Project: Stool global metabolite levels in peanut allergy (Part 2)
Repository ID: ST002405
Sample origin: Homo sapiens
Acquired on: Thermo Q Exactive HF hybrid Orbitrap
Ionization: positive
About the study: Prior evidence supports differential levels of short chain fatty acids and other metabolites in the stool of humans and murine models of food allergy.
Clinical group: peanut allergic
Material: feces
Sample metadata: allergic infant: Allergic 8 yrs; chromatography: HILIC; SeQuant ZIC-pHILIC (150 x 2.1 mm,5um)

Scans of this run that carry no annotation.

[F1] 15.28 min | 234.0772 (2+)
57.7313/0.02, 58.9345/0.02, 64.4149/0.02, 74.8304/0.02, 77.9399/0.02, 78.0045/0.03, 78.1125/0.02, 86.3623/0.03, 89.4447/0.02, 107.8758/0.02, 111.2396/0.02, 112.0736/0.20, 144.9931/0.67, 159.0607/0.02, 217.1075/0.03, 218.8636/0.03, 219.8094/0.02, 234.0771/1.00

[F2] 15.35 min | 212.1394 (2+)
58.0660/0.28, 59.0500/0.05, 70.0659/0.20, 72.0816/0.23, 88.0763/0.09, 90.0918/0.16, 98.0605/0.13, 123.0113/0.16, 125.0713/0.10, 167.1182/0.04, 168.0685/0.05, 195.1129/1.00, 212.1387/0.30

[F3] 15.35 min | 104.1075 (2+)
58.0660/0.05, 60.0817/0.23, 64.4107/0.01, 69.4410/0.01, 69.5095/0.01, 72.3642/0.01, 72.4015/0.01, 72.4144/0.01, 72.4491/0.01, 75.4713/0.01, 75.4933/0.01, 75.5294/0.01, 75.6038/0.01, 78.8109/0.01, 82.3474/0.01, 86.0608/0.01, 104.1075/1.00, 107.8679/0.01

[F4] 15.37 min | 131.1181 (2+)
69.8292/0.02, 69.8438/0.03, 72.0454/0.10, 72.0815/0.59, 72.7847/0.03, 72.8166/0.03, 72.8896/0.02, 75.8595/0.02, 75.9152/0.03, 79.2298/0.03, 79.2527/0.03, 79.2888/0.03, 82.7457/0.03, 86.6164/0.03, 104.9531/0.02, 114.0917/1.00, 116.1559/0.02, 131.1180/0.23

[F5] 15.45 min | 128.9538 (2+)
58.9340/0.03, 62.9826/0.23, 72.5098/0.03, 72.6493/0.03, 75.6866/0.03, 75.7528/0.03, 75.7775/0.03, 77.9411/0.04, 78.9530/0.04, 78.9814/0.03, 79.0159/0.03, 79.0855/0.03, 81.3767/0.03, 86.3217/0.03, 86.3604/0.08, 86.4707/0.03, 121.7851/0.04, 128.9537/1.00

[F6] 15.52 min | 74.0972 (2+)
56.0504/0.01, 67.0263/0.01, 67.0487/0.01, 67.0581/0.01, 67.0627/0.01, 69.7902/0.01, 69.8140/0.01, 69.8243/0.01, 69.8624/0.01, 74.0972/1.00, 75.8564/0.01, 75.8829/0.01, 75.9375/0.01, 79.1570/0.01, 79.2138/0.01, 79.2770/0.01, 82.7927/0.01, 86.3604/0.01

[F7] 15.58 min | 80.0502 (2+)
53.0395/0.02, 80.0502/1.00

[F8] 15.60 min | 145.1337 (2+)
58.0659/0.19, 59.0694/0.04, 60.0454/0.04, 69.0708/0.14, 72.0453/0.12, 72.9049/0.03, 76.0839/0.03, 77.9394/0.04, 79.4252/0.03, 79.4302/0.04, 82.9971/0.03, 86.0605/0.09, 86.0971/1.00, 86.3597/0.04, 86.8154/0.03, 121.9667/0.06, 128.1072/0.71, 145.1340/0.65

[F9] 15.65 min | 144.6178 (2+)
58.0660/0.94, 59.0738/0.34, 60.0815/0.02, 62.9300/0.08, 76.0194/0.02, 79.4009/0.02, 79.4056/0.02, 84.0815/0.08, 86.0970/0.04, 99.9562/0.02, 100.1127/0.06, 121.6153/0.16, 121.9662/0.17, 144.6179/1.00

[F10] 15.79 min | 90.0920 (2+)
55.0551/0.49, 57.0583/0.03, 58.9355/0.03, 72.0816/1.00, 73.0656/0.15, 73.0850/0.14, 75.5187/0.03, 75.5670/0.03, 78.8355/0.03, 79.1345/0.03, 86.1842/0.03, 86.2139/0.03, 86.3560/0.03, 86.3611/0.03, 90.0920/0.26, 96.2273/0.03, 107.8789/0.03, 109.9243/0.02

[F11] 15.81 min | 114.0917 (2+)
55.0551/0.04, 60.0453/0.03, 68.0504/0.01, 69.0707/0.03, 72.0452/0.07, 72.0815/0.10, 72.8475/0.01, 77.9404/0.01, 79.0551/0.04, 79.2167/0.01, 79.3176/0.01, 79.3228/0.01, 79.3673/0.01, 90.7709/0.01, 96.0812/0.03, 96.2226/0.01, 97.0653/0.01, 114.0917/1.00

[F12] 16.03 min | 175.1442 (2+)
56.0503/0.05, 67.0551/0.05, 72.0816/0.05, 72.5342/0.02, 78.9457/0.02, 78.9602/0.02, 79.1009/0.02, 84.0815/1.00, 130.0865/0.66, 130.1226/0.11, 158.1170/0.02, 175.1442/0.86

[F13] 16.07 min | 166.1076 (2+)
56.0504/0.04, 67.0551/0.25, 69.0343/0.04, 71.0499/0.16, 75.9760/0.03, 79.2196/0.03, 85.0656/0.10, 86.3567/0.03, 90.7780/0.03, 95.0500/0.10, 112.0760/0.04, 113.0601/0.20, 120.0811/0.33, 130.0862/0.03, 131.0706/0.06, 148.0968/0.28, 166.1077/1.00, 184.4727/0.03

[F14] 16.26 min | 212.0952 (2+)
58.0660/0.05, 70.0659/0.01, 72.0815/0.04, 88.0764/0.01, 90.0921/0.03, 123.0115/0.03, 168.0691/0.01, 195.1132/0.03, 212.0954/1.00

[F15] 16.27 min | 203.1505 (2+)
70.0659/0.52, 71.0612/0.15, 78.8774/0.02, 84.0813/0.07, 86.2090/0.02, 86.3228/0.02, 86.3487/0.03, 88.0875/0.12, 112.1125/0.09, 115.0867/0.08, 116.0709/0.26, 129.1387/0.16, 132.3170/0.03, 133.0977/0.17, 154.3316/0.03, 158.1287/0.07, 172.1081/0.24, 203.1505/1.00

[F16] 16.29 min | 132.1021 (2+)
69.0709/0.04, 69.8178/0.04, 75.8717/0.04, 75.9321/0.05, 76.0746/0.04, 79.1930/0.05, 79.3188/0.04, 79.4181/0.04, 79.4232/0.04, 86.0971/1.00, 90.6544/0.04, 95.0863/0.04, 96.0814/0.05, 96.2119/0.05, 107.8624/0.07, 114.0913/0.05, 132.1019/0.31, 136.8213/0.04

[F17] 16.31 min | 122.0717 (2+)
54.1191/0.04, 58.0662/0.05, 58.9266/0.04, 68.0505/0.04, 69.0343/0.15, 75.2868/0.05, 77.9314/0.04, 78.5927/0.04, 78.6230/0.04, 80.0505/0.04, 81.0454/0.72, 85.8991/0.04, 85.9339/0.04, 86.0609/0.16, 87.0448/0.06, 104.0712/0.28, 122.0716/1.00, 133.0587/0.04

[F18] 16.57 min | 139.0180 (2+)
56.9658/1.00, 58.9351/0.31, 69.8252/0.24, 72.7636/0.24, 72.8596/0.21, 72.9435/0.22, 72.9696/0.32, 75.8912/0.21, 75.9508/0.23, 75.9669/0.22, 76.1115/0.27, 77.9403/0.26, 79.3854/0.21, 81.0454/0.28, 86.3615/0.24, 121.7795/0.22, 122.0710/0.71, 154.8337/0.22

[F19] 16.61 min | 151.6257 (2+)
54.1261/0.01, 58.0660/0.32, 59.0738/0.24, 60.0817/0.04, 69.8413/0.01, 72.0817/0.01, 72.9371/0.01, 74.0608/0.03, 79.3229/0.01, 84.0815/0.04, 86.8078/0.01, 96.2269/0.01, 114.1280/0.05, 121.7862/0.01, 128.6229/0.07, 151.6256/1.00

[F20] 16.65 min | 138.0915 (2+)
54.1221/0.08, 58.9303/0.06, 69.8916/0.07, 70.6882/0.06, 72.8264/0.09, 72.8338/0.06, 75.9660/0.08, 75.9948/0.07, 77.8151/0.06, 79.2962/0.07, 82.8593/0.06, 86.6684/0.07, 86.6780/0.06, 90.7992/0.06, 104.8560/0.06, 107.8692/0.06, 121.0651/1.00, 122.5454/0.06

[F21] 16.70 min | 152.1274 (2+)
58.0660/0.32, 59.0501/0.03, 59.0697/0.06, 59.0738/0.24, 60.0772/0.04, 60.0817/0.03, 73.0656/0.04, 74.0608/0.01, 75.0862/0.01, 84.0815/0.04, 85.6741/0.01, 89.0605/0.01, 114.1281/0.03, 115.1315/0.02, 129.1249/0.05, 134.0603/0.04, 135.1013/0.02, 152.1273/1.00

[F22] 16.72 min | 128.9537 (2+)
62.9826/0.22, 69.9121/0.02, 69.9327/0.02, 70.0233/0.02, 70.6961/0.02, 72.8531/0.02, 72.8751/0.02, 75.9538/0.02, 75.9843/0.02, 76.0652/0.02, 79.3216/0.02, 79.3517/0.02, 84.0814/0.04, 86.6973/0.02, 86.7254/0.03, 86.7953/0.02, 95.1844/0.02, 128.9538/1.00

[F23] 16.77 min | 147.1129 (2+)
58.9298/0.06, 72.9301/0.07, 76.0770/0.06, 79.4103/0.06, 79.4217/0.08, 79.4276/0.06, 79.4533/0.06, 82.9917/0.06, 84.0813/1.00, 86.3528/0.06, 86.8014/0.06, 86.8076/0.07, 95.2679/0.06, 107.8684/0.07, 129.1022/0.08, 130.0863/0.54, 132.8017/0.07, 154.8931/0.06

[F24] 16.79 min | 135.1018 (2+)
70.0586/0.51, 72.9271/0.46, 73.0051/0.48, 73.0107/0.53, 73.0657/1.00, 73.0792/0.48, 77.9402/0.65, 79.3873/0.44, 79.3964/0.47, 79.4561/0.53, 79.4970/0.47, 86.3626/0.54, 86.7618/0.53, 86.9626/0.54, 96.2208/0.51, 107.8779/0.57, 121.7792/0.48, 154.9656/0.47

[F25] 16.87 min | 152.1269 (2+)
58.0660/0.27, 59.0694/0.05, 59.0738/0.22, 60.0772/0.05, 60.0816/0.03, 61.0850/0.01, 72.0817/0.01, 74.0608/0.02, 75.0642/0.01, 84.0815/0.03, 85.0845/0.02, 114.1282/0.03, 115.1315/0.02, 128.6233/0.01, 129.1247/0.06, 152.1273/1.00

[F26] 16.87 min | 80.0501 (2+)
53.0395/0.01, 80.0502/1.00

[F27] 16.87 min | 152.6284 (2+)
58.0660/0.25, 59.0693/0.07, 59.0738/0.20, 60.0771/0.06, 60.0815/0.02, 74.0608/0.01, 78.2674/0.01, 78.3023/0.01, 81.7629/0.01, 81.7886/0.01, 84.0813/0.02, 85.0846/0.01, 114.1280/0.02, 115.1314/0.02, 128.6229/0.01, 129.6262/0.05, 152.6284/1.00, 184.4690/0.01

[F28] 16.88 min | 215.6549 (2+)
58.0661/0.07, 58.9333/0.02, 59.0738/0.02, 60.0817/0.06, 72.4764/0.01, 75.5340/0.02, 78.8500/0.02, 78.9011/0.02, 84.0450/0.02, 84.0816/0.09, 86.3583/0.02, 90.2990/0.01, 94.5875/0.02, 107.8715/0.01, 153.6989/0.01, 189.1601/0.01, 215.6550/1.00, 260.1608/0.02

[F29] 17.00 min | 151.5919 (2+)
56.0505/0.03, 58.0660/1.00, 59.0738/0.74, 60.0816/0.10, 72.0815/0.03, 74.0608/0.08, 84.0815/0.12, 114.1280/0.13, 128.6230/0.21

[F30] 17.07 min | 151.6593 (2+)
56.0504/0.02, 58.0660/1.00, 59.0738/0.77, 60.0816/0.12, 72.0815/0.03, 74.0608/0.08, 84.0815/0.11, 100.0943/0.02, 114.1281/0.14, 128.6230/0.25

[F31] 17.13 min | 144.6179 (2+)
58.0660/0.18, 59.0738/0.10, 60.0816/0.03, 62.9298/0.04, 75.6573/0.01, 78.9395/0.01, 78.9932/0.01, 78.9982/0.01, 79.0458/0.01, 82.5414/0.01, 84.0814/0.03, 86.3392/0.01, 86.3929/0.01, 96.2194/0.01, 121.6153/0.30, 121.9665/0.10, 138.5574/0.01, 144.6178/1.00

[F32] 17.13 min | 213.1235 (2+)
72.7032/0.01, 75.7376/0.01, 75.8890/0.01, 75.8992/0.01, 79.1651/0.02, 79.2052/0.02, 79.2301/0.02, 82.0658/0.02, 82.7646/0.01, 86.6037/0.01, 96.2243/0.01, 107.8758/0.01, 108.0686/0.12, 109.0761/0.02, 121.0760/0.01, 122.0841/0.04, 123.0919/0.47, 213.1227/1.00

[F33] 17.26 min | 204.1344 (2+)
70.0659/1.00, 112.0873/0.59, 204.1346/0.09

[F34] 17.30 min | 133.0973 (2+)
70.0659/1.00, 115.0871/0.07, 116.0710/0.48, 133.0977/0.02

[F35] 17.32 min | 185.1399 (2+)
72.0816/1.00, 78.7402/0.02, 78.7915/0.02, 78.9054/0.03, 78.9673/0.02, 82.3307/0.02, 86.1139/0.03, 86.3546/0.02, 90.1642/0.02, 94.5072/0.02, 97.0768/0.09, 107.8673/0.02, 114.0665/0.20, 159.0534/0.02, 168.1133/0.73, 185.1400/0.57

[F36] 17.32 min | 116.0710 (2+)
70.0659/1.00, 116.0710/0.32

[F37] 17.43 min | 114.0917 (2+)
55.0552/0.01, 69.0706/0.05, 70.0171/0.01, 72.9627/0.01, 72.9669/0.02, 72.9905/0.01, 76.1025/0.02, 76.1273/0.02, 79.0551/0.08, 79.4446/0.02, 79.4493/0.02, 79.4713/0.01, 83.0169/0.02, 86.3601/0.01, 86.8662/0.01, 96.0812/0.05, 97.0653/0.02, 114.0917/1.00

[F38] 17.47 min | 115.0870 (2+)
70.0659/1.00, 97.0766/0.05, 115.0871/0.25

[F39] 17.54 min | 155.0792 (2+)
72.3469/0.15, 72.3512/0.16, 72.3883/0.15, 75.4600/0.20, 78.7732/0.16, 78.7852/0.15, 78.8206/0.17, 78.9382/0.16, 78.9659/0.18, 86.0957/0.15, 86.3158/0.16, 86.3420/0.17, 107.8682/0.16, 109.8119/0.15, 114.0914/0.17, 132.2624/0.19, 138.0527/0.85, 155.0791/1.00

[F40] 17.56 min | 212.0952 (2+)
58.0660/0.05, 59.0501/0.01, 72.0816/0.05, 88.0764/0.01, 90.0921/0.03, 123.0111/0.03, 168.0695/0.01, 195.1133/0.01, 212.0952/1.00

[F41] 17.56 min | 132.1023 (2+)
69.0707/0.07, 72.5565/0.05, 75.7682/0.05, 79.0194/0.06, 79.0306/0.06, 79.0750/0.06, 79.0804/0.05, 79.0890/0.08, 79.0967/0.05, 79.1017/0.05, 79.1291/0.05, 82.6416/0.06, 86.0971/1.00, 86.3578/0.05, 86.3933/0.06, 107.8691/0.06, 132.1022/0.20, 154.4357/0.08

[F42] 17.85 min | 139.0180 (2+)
56.9657/1.00, 58.9339/0.17, 69.9361/0.14, 69.9654/0.14, 75.9868/0.13, 76.0470/0.19, 76.0709/0.17, 79.3622/0.15, 79.3677/0.14, 79.3872/0.15, 82.8530/0.13, 82.9573/0.14, 82.9851/0.13, 86.7071/0.15, 86.7461/0.16, 95.2302/0.14, 95.2369/0.14, 132.7539/0.14

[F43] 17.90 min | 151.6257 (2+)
58.0660/0.29, 59.0738/0.24, 60.0816/0.03, 72.0817/0.01, 74.0608/0.03, 84.0815/0.04, 114.1281/0.04, 128.6230/0.07, 151.6256/1.00

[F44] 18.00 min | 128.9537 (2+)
58.9323/0.02, 62.9826/0.22, 68.7408/0.02, 69.9253/0.02, 70.6905/0.02, 72.7355/0.02, 72.7741/0.02, 72.8938/0.02, 75.8611/0.02, 75.9021/0.02, 79.1674/0.02, 79.2159/0.02, 79.3498/0.02, 79.4332/0.02, 86.3595/0.02, 107.8718/0.02, 121.7805/0.02, 128.9537/1.00

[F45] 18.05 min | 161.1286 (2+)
70.0659/1.00, 72.0815/0.10, 84.0814/0.25, 107.8817/0.02, 130.0864/0.90, 144.1017/0.11, 161.1282/0.21

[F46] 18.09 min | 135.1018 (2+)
64.4132/0.23, 69.8692/0.34, 72.7378/0.26, 73.0655/1.00, 75.8845/0.25, 76.0470/0.25, 77.7563/0.27, 77.9413/0.33, 79.2156/0.28, 79.2212/0.25, 79.2411/0.28, 79.3886/0.24, 86.5778/0.28, 86.7747/0.33, 95.0494/0.27, 99.8339/0.24, 107.8733/0.23, 121.7801/0.24

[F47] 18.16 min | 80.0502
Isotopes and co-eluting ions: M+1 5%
53.0395/0.02, 80.0502/1.00

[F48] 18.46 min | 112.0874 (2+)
68.0503/0.06, 83.0610/0.08, 95.0609/1.00, 112.0873/0.30

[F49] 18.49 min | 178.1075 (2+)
67.0552/0.04, 72.7588/0.03, 75.9073/0.03, 75.9415/0.03, 75.9843/0.03, 79.0548/0.24, 79.1933/0.03, 79.2472/0.03, 80.0502/0.04, 81.0343/0.11, 83.0497/0.07, 95.0495/0.08, 97.0654/0.10, 125.0600/0.23, 143.0704/0.27, 160.0970/0.14, 161.0812/0.03, 178.1076/1.00

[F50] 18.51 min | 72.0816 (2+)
55.0552/0.02, 69.7818/0.01, 72.0816/1.00, 79.0339/0.01, 82.5632/0.01

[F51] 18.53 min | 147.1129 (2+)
70.0659/1.00, 70.6995/0.04, 71.8926/0.07, 74.9873/0.05, 78.2691/0.06, 78.2859/0.06, 81.7626/0.06, 81.7681/0.04, 81.8012/0.05, 85.4105/0.05, 85.5462/0.05, 86.3671/0.05, 93.8621/0.04, 108.7423/0.04, 114.6795/0.04, 130.0864/0.59, 147.1127/0.04, 159.0809/0.04

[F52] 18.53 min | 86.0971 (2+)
66.5564/0.01, 69.0707/0.06, 69.2295/0.01, 69.3017/0.01, 70.7006/0.01, 72.1595/0.01, 72.2156/0.01, 72.2199/0.01, 75.2626/0.01, 75.3219/0.01, 75.3907/0.01, 78.5698/0.01, 78.5886/0.01, 78.6336/0.01, 78.7062/0.01, 82.1683/0.01, 86.0971/1.00, 89.9858/0.01

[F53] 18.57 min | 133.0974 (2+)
58.9396/0.04, 70.0659/1.00, 72.8451/0.05, 72.8950/0.05, 75.9105/0.04, 75.9301/0.04, 75.9768/0.04, 76.0299/0.04, 76.0761/0.05, 79.3764/0.05, 82.9378/0.04, 90.8387/0.04, 90.8448/0.04, 107.8863/0.04, 115.0871/0.06, 116.0710/0.48, 138.5705/0.04, 154.8029/0.04

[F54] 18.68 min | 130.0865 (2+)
70.0659/1.00, 70.6920/0.02, 84.0815/0.06, 130.0864/0.46

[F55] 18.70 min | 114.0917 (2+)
58.9377/0.01, 67.0556/0.01, 68.0502/0.03, 69.0707/0.04, 72.7363/0.01, 72.7601/0.01, 75.8914/0.01, 75.9799/0.01, 76.0158/0.01, 79.0550/0.08, 86.3635/0.01, 86.6213/0.01, 86.7703/0.01, 96.0811/0.07, 104.8750/0.01, 107.8815/0.02, 114.0917/1.00, 121.7894/0.01

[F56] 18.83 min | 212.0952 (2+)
58.0660/0.05, 59.0500/0.01, 72.0814/0.05, 78.7414/0.01, 82.2828/0.01, 86.0617/0.01, 88.0764/0.02, 90.0918/0.03, 123.0111/0.03, 168.0690/0.01, 195.1132/0.01, 212.0951/1.00

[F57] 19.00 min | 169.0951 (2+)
54.1260/0.03, 72.9297/0.04, 72.9668/0.04, 76.1066/0.04, 76.1308/0.05, 79.3966/0.04, 79.4736/0.05, 83.0555/0.04, 86.3629/0.05, 107.8775/0.04, 128.9539/0.05, 134.0603/0.37, 138.5621/0.03, 152.0706/1.00, 154.9625/0.03, 154.9776/0.04, 162.5549/0.03, 169.0955/0.93

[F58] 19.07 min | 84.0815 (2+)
55.0552/0.01, 56.0504/0.16, 67.0548/0.01, 67.1964/0.01, 67.2924/0.01, 69.9421/0.01, 69.9461/0.01, 69.9669/0.01, 70.0455/0.01, 72.8636/0.01, 72.8855/0.01, 72.9666/0.01, 72.9789/0.01, 72.9953/0.01, 79.4501/0.01, 79.5111/0.01, 84.0815/1.00, 86.8766/0.01

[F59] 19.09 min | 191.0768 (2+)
56.0503/0.03, 67.0549/0.02, 76.2720/0.02, 77.9418/0.02, 84.0814/0.94, 95.5132/0.02, 107.8774/0.02, 121.7864/0.02, 129.1025/0.02, 130.0865/0.67, 147.1131/0.24, 155.0598/0.02, 191.0770/1.00

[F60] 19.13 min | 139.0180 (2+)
54.1251/0.22, 55.2465/0.21, 56.9657/1.00, 75.5816/0.20, 75.6156/0.22, 75.6199/0.21, 75.6760/0.22, 78.9360/0.31, 78.9542/0.20, 79.0051/0.24, 86.2555/0.22, 86.3459/0.24, 86.3580/0.20, 86.3923/0.23, 86.3987/0.20, 96.2236/0.23, 107.8736/0.25, 155.4262/0.22
